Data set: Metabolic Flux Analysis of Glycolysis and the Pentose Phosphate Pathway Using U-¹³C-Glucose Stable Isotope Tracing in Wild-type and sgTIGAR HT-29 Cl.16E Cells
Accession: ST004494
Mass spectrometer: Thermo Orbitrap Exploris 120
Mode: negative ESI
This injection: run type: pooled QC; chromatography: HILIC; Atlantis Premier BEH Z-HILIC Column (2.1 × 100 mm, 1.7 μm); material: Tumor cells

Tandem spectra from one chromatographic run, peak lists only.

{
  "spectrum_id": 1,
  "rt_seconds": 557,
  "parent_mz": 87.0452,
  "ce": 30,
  "mz": [62.3017,78.6031,87.0452],
  "intensity": [20,19,100]
}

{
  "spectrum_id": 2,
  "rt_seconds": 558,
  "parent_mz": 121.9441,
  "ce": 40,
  "mz": [59.9108,61.9884,79.0178,121.9443],
  "intensity": [3,100,3,7]
}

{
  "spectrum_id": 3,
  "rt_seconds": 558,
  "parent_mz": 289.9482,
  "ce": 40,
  "mz": [61.9883,68.9036,122.0043,143.9914,145.9728,188.0594,201.0716,202.0788,203.0872,207.9469],
  "intensity": [75,3,3,7,4,4,15,100,76,7]
}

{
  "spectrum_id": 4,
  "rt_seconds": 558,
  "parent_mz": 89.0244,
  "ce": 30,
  "mz": [51.7364,71.0977,71.4880,83.8060,89.0245],
  "intensity": [5,5,5,6,100]
}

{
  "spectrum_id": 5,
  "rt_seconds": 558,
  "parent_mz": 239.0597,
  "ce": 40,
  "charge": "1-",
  "mz": [74.9908,91.0222,116.9285,143.9256,149.0097,194.9070,195.1392,201.0713,202.0788,203.0869,206.9973,223.0069,223.0286],
  "intensity": [8,10,3,1,2,1,2,5,31,25,2,2,100]
}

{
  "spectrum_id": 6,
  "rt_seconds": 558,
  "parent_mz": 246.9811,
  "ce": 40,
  "mz": [59.0139,141.0170,201.0706,202.0788,203.0866],
  "intensity": [92,37,25,100,68]
}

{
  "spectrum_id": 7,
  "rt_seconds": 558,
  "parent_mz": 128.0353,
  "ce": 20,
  "mz": [88.5698,96.5533,128.0354],
  "intensity": [4,4,100]
}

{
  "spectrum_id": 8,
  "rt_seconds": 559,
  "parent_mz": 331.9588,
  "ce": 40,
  "mz": [61.9884,64.0479,143.9919,201.0715,202.0788,203.0868,249.9576],
  "intensity": [94,4,13,23,100,84,8]
}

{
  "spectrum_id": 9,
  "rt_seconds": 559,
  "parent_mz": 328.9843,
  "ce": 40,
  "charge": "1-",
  "mz": [59.0139,141.0172,201.0715,202.0788,203.0874,246.8987,246.9822,254.7861],
  "intensity": [37,24,23,100,69,5,20,4]
}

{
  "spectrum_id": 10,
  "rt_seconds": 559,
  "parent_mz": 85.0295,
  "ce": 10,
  "mz": [57.9936,78.9294,85.0296],
  "intensity": [11,7,100]
}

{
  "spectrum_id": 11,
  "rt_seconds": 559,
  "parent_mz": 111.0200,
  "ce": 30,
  "mz": [71.1645,88.6590,88.6672,99.4017,111.0202],
  "intensity": [13,14,15,15,100]
}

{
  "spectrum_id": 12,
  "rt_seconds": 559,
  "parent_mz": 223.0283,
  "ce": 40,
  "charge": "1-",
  "mz": [51.9098,59.0139,61.9883,74.9908,75.9904,93.0010,149.0083,150.0098,181.0360,201.0708,202.0788,203.0865,207.9967],
  "intensity": [4,5,10,15,5,5,6,6,4,16,100,73,8]
}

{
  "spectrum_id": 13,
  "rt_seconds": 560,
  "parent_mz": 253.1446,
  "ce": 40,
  "mz": [61.9885,97.9456,118.9395,177.7999,201.0714,202.0788,203.0867,209.1550],
  "intensity": [8,4,4,4,20,100,67,29]
}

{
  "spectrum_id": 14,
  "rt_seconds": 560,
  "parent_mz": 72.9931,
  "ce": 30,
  "mz": [53.1588,72.9932],
  "intensity": [13,100]
}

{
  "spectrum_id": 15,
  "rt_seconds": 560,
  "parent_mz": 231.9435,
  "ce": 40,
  "mz": [59.0250,61.9884,68.0091,116.0150,146.9665,201.0710,202.0788,203.0870],
  "intensity": [3,72,5,4,19,21,100,79]
}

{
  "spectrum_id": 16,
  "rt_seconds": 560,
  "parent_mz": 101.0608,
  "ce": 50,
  "mz": [54.4856,59.0139,78.2517,101.0608],
  "intensity": [5,8,6,100]
}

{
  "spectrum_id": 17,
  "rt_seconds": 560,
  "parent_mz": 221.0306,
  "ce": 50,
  "mz": [59.0140,61.9886,127.9851,201.0718,202.0788,203.0868,221.0319],
  "intensity": [16,4,3,25,100,93,5]
}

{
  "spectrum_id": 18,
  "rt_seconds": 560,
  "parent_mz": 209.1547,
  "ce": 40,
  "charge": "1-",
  "mz": [121.0295,201.0722,202.0788,203.0872,209.1548],
  "intensity": [8,17,100,67,49]
}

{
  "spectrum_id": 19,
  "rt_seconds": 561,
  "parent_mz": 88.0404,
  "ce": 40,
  "mz": [50.4803,88.0405],
  "intensity": [4,100]
}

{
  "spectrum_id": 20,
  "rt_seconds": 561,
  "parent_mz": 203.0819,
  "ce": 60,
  "mz": [59.0140,61.9883,131.0685,201.0719],
  "intensity": [38,23,17,100]
}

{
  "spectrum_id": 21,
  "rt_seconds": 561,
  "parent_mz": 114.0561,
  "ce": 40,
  "mz": [112.3410,114.0562],
  "intensity": [5,100]
}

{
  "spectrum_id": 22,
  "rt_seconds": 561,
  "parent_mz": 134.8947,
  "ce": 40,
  "mz": [65.0144,66.0097,83.0365,92.0256,93.0205,99.9256,108.0316,120.1351,134.8947],
  "intensity": [2,30,2,3,17,4,15,1,100]
}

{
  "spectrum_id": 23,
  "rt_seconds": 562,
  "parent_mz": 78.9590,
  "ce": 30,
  "mz": [50.7279,63.8560,78.9592],
  "intensity": [23,24,100]
}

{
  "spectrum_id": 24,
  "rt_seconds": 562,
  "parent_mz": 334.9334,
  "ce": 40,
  "mz": [61.9883,73.9563,146.9657,176.9274,201.0712,202.0788,203.0865],
  "intensity": [42,4,24,4,22,100,79]
}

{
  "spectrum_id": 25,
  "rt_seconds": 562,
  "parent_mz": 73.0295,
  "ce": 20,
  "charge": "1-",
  "mz": [69.7427],
  "intensity": [100]
}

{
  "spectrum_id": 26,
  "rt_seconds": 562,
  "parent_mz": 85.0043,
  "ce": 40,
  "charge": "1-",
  "mz": [54.2355,61.4387,71.2262,71.2339],
  "intensity": [91,91,100,81]
}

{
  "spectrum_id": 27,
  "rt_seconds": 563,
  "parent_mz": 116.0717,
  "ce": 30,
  "mz": [99.9263,116.0717],
  "intensity": [23,100]
}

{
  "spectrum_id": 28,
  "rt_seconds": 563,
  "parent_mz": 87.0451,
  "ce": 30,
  "mz": [80.3851,87.0453],
  "intensity": [17,100]
}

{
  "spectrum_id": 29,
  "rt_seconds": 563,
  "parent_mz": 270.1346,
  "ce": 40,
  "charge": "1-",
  "mz": [50.9234,139.0762,201.0712,202.0788,203.0869,270.1348],
  "intensity": [4,5,24,100,87,6]
}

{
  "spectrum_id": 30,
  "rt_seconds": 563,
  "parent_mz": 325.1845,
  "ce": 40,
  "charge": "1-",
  "mz": [61.9886,70.8785,170.9759,183.0119,201.0706,202.0788,203.0868,325.1840],
  "intensity": [6,4,5,27,23,100,91,80]
}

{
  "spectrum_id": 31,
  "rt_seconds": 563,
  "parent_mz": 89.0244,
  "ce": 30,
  "mz": [89.0244],
  "intensity": [100]
}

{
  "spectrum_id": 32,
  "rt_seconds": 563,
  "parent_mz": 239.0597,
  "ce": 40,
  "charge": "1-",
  "mz": [74.9908,91.0221,93.0019,116.9292,116.9730,149.0105,194.9064,201.0724,202.0788,203.0877,206.9982,222.9999,223.0076,223.0286],
  "intensity": [7,10,3,3,2,4,2,7,36,26,2,2,2,100]
}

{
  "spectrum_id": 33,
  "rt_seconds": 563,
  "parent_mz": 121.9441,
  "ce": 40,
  "mz": [57.0110,61.9884,79.0174,90.0100,100.8793,121.9444],
  "intensity": [4,100,4,4,4,5]
}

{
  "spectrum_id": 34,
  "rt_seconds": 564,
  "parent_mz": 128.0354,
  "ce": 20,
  "mz": [56.6477,57.7700,62.5924,97.9931,128.0353],
  "intensity": [4,4,4,4,100]
}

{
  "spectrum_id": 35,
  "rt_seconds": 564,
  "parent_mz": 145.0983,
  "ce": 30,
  "mz": [61.9885,66.0099,71.0501,117.0199,118.0157,145.0984],
  "intensity": [26,41,20,22,14,100]
}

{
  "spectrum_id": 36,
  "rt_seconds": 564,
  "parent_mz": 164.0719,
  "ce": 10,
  "mz": [78.9394,106.8739,164.0722],
  "intensity": [22,23,100]
}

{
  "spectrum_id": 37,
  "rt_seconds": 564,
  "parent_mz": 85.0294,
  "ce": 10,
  "mz": [52.0416,57.9935,85.0296],
  "intensity": [8,17,100]
}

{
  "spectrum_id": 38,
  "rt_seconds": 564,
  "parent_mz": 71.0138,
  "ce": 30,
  "mz": [60.1565,71.0140],
  "intensity": [31,100]
}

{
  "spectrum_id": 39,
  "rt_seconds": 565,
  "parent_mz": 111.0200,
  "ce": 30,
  "mz": [78.8992,99.8856,111.0198],
  "intensity": [17,17,100]
}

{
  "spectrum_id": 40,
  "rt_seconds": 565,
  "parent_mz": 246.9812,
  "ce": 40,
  "mz": [59.0139,85.8692,141.0170,201.0712,202.0788,203.0869],
  "intensity": [82,4,27,23,100,83]
}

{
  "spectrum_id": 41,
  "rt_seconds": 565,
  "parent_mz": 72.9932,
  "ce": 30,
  "mz": [58.5159,71.1798,72.9932],
  "intensity": [23,22,100]
}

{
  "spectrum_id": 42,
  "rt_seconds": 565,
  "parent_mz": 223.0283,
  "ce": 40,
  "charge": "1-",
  "mz": [61.9885,66.0866,74.9908,93.0015,149.0097,150.0098,201.0730,202.0557,202.0788,203.0868,207.9971],
  "intensity": [10,3,17,6,9,10,19,7,100,77,9]
}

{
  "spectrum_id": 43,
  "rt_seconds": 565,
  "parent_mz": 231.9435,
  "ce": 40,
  "mz": [61.9884,115.0396,122.8649,146.9664,201.0721,202.0788,203.0868],
  "intensity": [67,4,4,23,24,100,73]
}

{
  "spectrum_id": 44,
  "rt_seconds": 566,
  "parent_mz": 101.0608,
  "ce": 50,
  "mz": [59.0139,59.1243,65.6900,98.1675,101.0607],
  "intensity": [6,4,5,4,100]
}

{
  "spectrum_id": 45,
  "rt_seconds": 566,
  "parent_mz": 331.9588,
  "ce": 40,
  "mz": [59.0141,61.9885,143.9920,201.0717,202.0788,203.0874,249.9561],
  "intensity": [5,96,14,27,100,79,8]
}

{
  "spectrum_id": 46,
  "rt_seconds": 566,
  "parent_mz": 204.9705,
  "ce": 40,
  "mz": [56.9958,59.0139,61.9883,99.0064,119.9469,140.8337,201.0719,202.0788,203.0869],
  "intensity": [5,60,22,7,8,3,23,100,65]
}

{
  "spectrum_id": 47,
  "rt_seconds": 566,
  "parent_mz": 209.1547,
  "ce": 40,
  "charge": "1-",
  "mz": [83.0982,121.0299,156.8270,201.0713,202.0788,203.0868,209.1546],
  "intensity": [3,8,4,17,100,81,50]
}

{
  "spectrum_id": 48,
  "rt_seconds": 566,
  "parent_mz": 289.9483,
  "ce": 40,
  "mz": [61.9884,143.9924,201.0715,202.0788,203.0868,207.9447,257.8084],
  "intensity": [67,4,21,100,78,7,4]
}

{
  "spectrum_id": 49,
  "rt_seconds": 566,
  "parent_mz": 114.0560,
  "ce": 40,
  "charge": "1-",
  "mz": [68.4342,71.9659,91.9458,114.0562],
  "intensity": [5,6,5,100]
}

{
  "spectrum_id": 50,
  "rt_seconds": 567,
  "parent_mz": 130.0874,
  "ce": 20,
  "mz": [50.0831,61.9885,130.0875],
  "intensity": [4,7,100]
}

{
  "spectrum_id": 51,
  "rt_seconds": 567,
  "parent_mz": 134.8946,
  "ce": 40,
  "mz": [66.0099,69.1003,92.0255,93.0208,99.9262,108.0319,117.0470,134.8949],
  "intensity": [30,2,4,14,4,17,2,100]
}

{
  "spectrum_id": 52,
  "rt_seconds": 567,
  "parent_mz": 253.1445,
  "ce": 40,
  "mz": [61.9886,201.0712,202.0788,202.9793,203.0867,209.1549],
  "intensity": [5,24,100,4,69,21]
}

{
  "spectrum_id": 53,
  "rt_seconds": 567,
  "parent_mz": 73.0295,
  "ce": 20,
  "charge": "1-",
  "mz": [51.8116,54.1617],
  "intensity": [100,86]
}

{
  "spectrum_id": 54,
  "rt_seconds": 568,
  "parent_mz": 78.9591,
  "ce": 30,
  "mz": [62.4054,78.9591],
  "intensity": [24,100]
}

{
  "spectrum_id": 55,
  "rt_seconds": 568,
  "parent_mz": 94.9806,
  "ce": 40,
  "mz": [68.0143,76.9701,83.9101,94.9807],
  "intensity": [3,100,3,75]
}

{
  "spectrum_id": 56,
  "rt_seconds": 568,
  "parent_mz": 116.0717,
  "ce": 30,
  "mz": [96.0031,99.9260,116.0717],
  "intensity": [7,19,100]
}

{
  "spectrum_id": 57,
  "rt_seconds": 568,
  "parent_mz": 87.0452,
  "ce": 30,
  "mz": [53.6416,76.1686,76.9739,87.0452],
  "intensity": [19,18,17,100]
}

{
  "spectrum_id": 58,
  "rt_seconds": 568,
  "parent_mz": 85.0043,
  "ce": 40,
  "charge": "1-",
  "mz": [60.8413,77.5669,82.5355],
  "intensity": [86,100,95]
}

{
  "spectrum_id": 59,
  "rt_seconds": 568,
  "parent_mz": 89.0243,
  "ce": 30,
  "mz": [81.1999,89.0243],
  "intensity": [5,100]
}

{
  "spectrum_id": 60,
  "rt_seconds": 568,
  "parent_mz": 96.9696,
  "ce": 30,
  "mz": [78.9593,78.9658,96.9695],
  "intensity": [100,46,81]
}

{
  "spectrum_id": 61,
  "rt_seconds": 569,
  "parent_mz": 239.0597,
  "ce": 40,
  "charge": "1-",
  "mz": [59.0140,74.9907,91.0223,93.0017,116.9287,149.0101,201.0717,202.0788,202.1027,202.9776,203.0868,206.9975,223.0074,223.0284],
  "intensity": [2,9,7,3,2,5,10,42,2,2,29,3,2,100]
}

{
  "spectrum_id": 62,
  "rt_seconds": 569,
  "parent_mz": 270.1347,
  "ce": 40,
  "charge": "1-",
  "mz": [75.0408,138.0692,201.0721,202.0549,202.0788,203.0870,270.1342],
  "intensity": [3,5,22,3,100,83,9]
}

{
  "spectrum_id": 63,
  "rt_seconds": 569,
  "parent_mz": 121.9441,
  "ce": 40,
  "mz": [61.9884,65.9519,67.0179,79.0177,115.8495,121.9440],
  "intensity": [100,3,6,4,3,6]
}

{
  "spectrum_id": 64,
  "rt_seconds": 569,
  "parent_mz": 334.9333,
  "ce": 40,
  "mz": [56.9892,57.0073,61.9884,79.0820,79.1092,146.9660,201.0708,202.0788,203.0870,209.1548,285.2936,314.7136],
  "intensity": [3,2,29,2,3,16,21,100,75,5,3,2]
}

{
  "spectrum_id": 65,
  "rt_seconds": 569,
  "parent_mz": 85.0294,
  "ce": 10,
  "mz": [57.9935,72.9419,85.0296],
  "intensity": [9,11,100]
}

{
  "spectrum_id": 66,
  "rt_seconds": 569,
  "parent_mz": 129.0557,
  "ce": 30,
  "mz": [85.0299,129.0558],
  "intensity": [60,100]
}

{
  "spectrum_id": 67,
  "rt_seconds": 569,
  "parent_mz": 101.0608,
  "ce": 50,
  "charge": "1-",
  "mz": [61.9883,78.4628],
  "intensity": [100,18]
}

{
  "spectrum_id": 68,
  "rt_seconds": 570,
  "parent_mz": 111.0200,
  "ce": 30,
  "mz": [50.1559,51.5799,63.5980,65.1036,111.0203],
  "intensity": [15,16,16,15,100]
}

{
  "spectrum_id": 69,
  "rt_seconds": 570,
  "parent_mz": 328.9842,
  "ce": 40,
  "mz": [59.0137,141.0167,162.9829,201.0711,202.0788,203.0868,246.8960,246.9807],
  "intensity": [33,16,5,18,100,84,4,19]
}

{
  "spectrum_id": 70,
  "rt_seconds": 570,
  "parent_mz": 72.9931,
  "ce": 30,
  "mz": [50.6057,58.6873],
  "intensity": [98,100]
}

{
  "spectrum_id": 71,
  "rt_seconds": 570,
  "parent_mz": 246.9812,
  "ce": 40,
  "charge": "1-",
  "mz": [59.5608,73.2055,129.5212,168.4871,170.7484,201.0714,202.0788,203.0868],
  "intensity": [4,3,3,3,3,60,100,56]
}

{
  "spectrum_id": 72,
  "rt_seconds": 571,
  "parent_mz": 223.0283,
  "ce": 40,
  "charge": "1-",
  "mz": [53.0347,117.9812,201.0715,202.0788,203.0871],
  "intensity": [4,4,64,100,61]
}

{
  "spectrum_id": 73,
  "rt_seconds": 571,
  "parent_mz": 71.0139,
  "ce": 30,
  "mz": [52.5483],
  "intensity": [100]
}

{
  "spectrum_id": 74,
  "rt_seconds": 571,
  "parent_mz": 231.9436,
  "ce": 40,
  "mz": [87.0585,201.0714,202.0788,203.0871],
  "intensity": [3,71,100,61]
}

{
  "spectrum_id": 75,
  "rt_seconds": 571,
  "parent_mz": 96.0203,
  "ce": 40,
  "mz": [96.0206],
  "intensity": [100]
}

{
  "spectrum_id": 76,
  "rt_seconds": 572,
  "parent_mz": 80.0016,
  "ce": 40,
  "mz": [53.6745,80.0017],
  "intensity": [2,100]
}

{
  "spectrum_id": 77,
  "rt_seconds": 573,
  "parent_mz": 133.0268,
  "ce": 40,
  "mz": [61.0605,133.0277],
  "intensity": [16,100]
}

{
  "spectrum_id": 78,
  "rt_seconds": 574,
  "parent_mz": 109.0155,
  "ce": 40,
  "mz": [57.0597,62.2964,80.7572,109.0160],
  "intensity": [27,26,25,100]
}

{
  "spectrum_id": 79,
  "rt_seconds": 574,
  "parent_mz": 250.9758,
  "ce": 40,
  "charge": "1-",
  "mz": [84.9912,139.0691,201.0718,202.0788,203.0887,219.2571,220.0478],
  "intensity": [5,3,100,80,37,4,3]
}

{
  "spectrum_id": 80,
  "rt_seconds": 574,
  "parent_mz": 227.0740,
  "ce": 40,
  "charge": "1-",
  "mz": [55.0460,201.0717,202.0788,203.0874],
  "intensity": [3,100,73,30]
}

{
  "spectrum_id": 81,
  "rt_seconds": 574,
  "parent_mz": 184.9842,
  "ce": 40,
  "mz": [64.8667,71.5150,108.9469,134.2435,172.5880],
  "intensity": [100,75,100,87,81]
}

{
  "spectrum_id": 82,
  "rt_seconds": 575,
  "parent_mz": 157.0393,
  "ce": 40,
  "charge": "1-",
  "mz": [56.9968,60.0566,62.9390,69.0275,69.0460,74.0140,92.9157,99.0577,104.0515,105.9403,106.8751,106.8854,141.8476,157.0403],
  "intensity": [21,18,19,20,23,19,19,24,19,21,22,21,20,100]
}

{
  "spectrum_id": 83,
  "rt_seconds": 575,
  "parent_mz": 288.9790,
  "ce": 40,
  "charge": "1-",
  "mz": [86.8974,127.9895,174.9831,198.0137,201.0718,202.0788,203.0871],
  "intensity": [3,3,4,3,100,70,29]
}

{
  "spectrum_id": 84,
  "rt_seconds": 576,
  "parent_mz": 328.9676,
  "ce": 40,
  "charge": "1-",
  "mz": [50.9467,70.9200,147.1315,201.0719,202.0788,203.0883],
  "intensity": [2,2,2,100,60,29]
}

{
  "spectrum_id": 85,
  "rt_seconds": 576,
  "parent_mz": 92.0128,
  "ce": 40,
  "mz": [53.7257,64.6918,65.0150,66.0102,74.6449],
  "intensity": [29,24,72,100,22]
}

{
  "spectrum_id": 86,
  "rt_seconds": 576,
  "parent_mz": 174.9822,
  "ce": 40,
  "mz": [50.0886,55.1158,94.0124,108.9913,160.3978,174.9835],
  "intensity": [41,41,36,100,36,85]
}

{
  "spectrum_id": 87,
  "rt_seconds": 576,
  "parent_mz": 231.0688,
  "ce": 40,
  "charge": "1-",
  "mz": [118.8575,201.0477,201.0719,202.0788,203.0878,208.9035,219.0829,231.0716],
  "intensity": [2,2,100,68,29,2,3,5]
}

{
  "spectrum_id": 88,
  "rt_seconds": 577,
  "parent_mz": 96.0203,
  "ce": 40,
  "mz": [51.6710,66.5003,73.7259,82.5043,96.0208],
  "intensity": [1,2,2,2,100]
}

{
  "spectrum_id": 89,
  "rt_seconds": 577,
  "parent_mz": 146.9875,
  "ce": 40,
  "mz": [62.0663,64.0070,66.0101,92.0133,119.0242,120.0322,146.9884],
  "intensity": [8,20,100,83,98,11,63]
}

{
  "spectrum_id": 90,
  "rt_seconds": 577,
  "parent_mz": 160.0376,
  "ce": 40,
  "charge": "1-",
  "mz": [66.0102,118.0166,133.0274,160.0394],
  "intensity": [24,16,100,75]
}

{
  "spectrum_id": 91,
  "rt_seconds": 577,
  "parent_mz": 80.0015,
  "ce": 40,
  "mz": [51.7625,80.0019],
  "intensity": [2,100]
}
